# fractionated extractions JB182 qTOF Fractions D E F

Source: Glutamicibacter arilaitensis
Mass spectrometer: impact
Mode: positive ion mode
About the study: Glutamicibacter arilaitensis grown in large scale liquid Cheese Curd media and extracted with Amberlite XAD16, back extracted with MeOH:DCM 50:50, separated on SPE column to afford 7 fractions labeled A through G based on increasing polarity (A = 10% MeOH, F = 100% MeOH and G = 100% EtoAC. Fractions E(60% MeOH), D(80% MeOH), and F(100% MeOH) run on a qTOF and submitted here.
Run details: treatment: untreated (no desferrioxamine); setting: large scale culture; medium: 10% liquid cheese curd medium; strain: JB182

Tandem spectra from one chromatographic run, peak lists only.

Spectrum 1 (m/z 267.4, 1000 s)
MZ	rel_int
207.0	59
208.1	44
209.1	125
210.1	62
211.3	40
221.1	75
229.2	85
231.1	36
234.9	62
238.3	56
239.1	131
241.1	39
247.1	177
248.0	62
249.2	999
250.2	42

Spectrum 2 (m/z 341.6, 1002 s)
MZ	rel_int
200.9	190
207.3	239
249.1	394
254.3	139
263.1	161
265.5	85
266.1	217
279.1	37
285.2	413
291.2	98
293.1	39
296.2	39
304.9	187
313.4	370
319.2	158
320.3	56
321.2	999
322.3	122
322.8	49
324.3	261
325.1	339
328.2	229

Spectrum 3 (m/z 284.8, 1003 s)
MZ	rel_int
207.0	34
209.1	178
210.8	61
213.4	40
219.3	61
219.9	195
221.2	123
239.1	36
240.3	55
247.2	178
249.2	42
250.9	49
254.2	46
263.8	150
264.2	120
265.2	999
266.0	32
266.6	66
267.4	252
268.2	83

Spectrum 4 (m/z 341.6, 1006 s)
MZ	rel_int
214.9	48
243.4	73
249.1	54
263.1	66
267.3	368
268.0	73
271.2	50
283.0	659
283.3	232
284.1	491
285.3	999
286.1	272
294.2	66
306.5	307
319.0	238
321.8	235
322.3	307
323.1	205
323.9	53
325.2	124
327.2	100
331.2	147

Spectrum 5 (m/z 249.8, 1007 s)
MZ	rel_int
203.0	50
213.1	210
215.0	76
220.9	110
231.1	999
232.1	38
233.1	198

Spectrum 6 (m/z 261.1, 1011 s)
MZ	rel_int
203.1	229
212.1	237
213.0	117
215.2	756
217.0	189
219.0	79
228.1	40
231.0	459
232.0	66
240.3	120
241.1	910
242.2	494
243.1	999
258.0	53

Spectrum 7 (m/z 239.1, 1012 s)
MZ	rel_int
201.1	97
203.2	60
207.3	60
209.0	999
210.0	164
210.9	96
219.1	480
221.1	376
222.0	58
222.8	106
227.2	59

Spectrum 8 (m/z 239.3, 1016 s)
MZ	rel_int
203.1	85
206.1	39
207.0	52
209.1	999
210.0	78
211.1	50
219.1	308
221.1	347
222.3	49

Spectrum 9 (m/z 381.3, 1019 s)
MZ	rel_int
210.9	36
252.8	70
277.3	77
282.9	143
358.0	231
361.5	405
363.2	999
364.3	102
365.0	50

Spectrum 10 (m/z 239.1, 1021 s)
MZ	rel_int
201.0	54
202.0	154
203.2	98
207.3	32
209.1	999
210.1	178
212.9	35
219.1	505
220.1	114
221.2	594
222.1	87
239.3	120

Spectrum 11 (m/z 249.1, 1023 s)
MZ	rel_int
202.9	69
203.4	48
213.1	60
221.1	51
227.0	38
229.1	290
231.1	999
232.2	82
232.9	48
246.5	196
247.4	51

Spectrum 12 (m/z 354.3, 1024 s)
MZ	rel_int
313.2	245
313.9	51
314.4	46
316.3	31
329.3	360
330.2	160
331.3	999
332.5	332
333.0	115
333.7	83
334.7	74
336.2	67
351.3	34
352.1	34
354.0	49
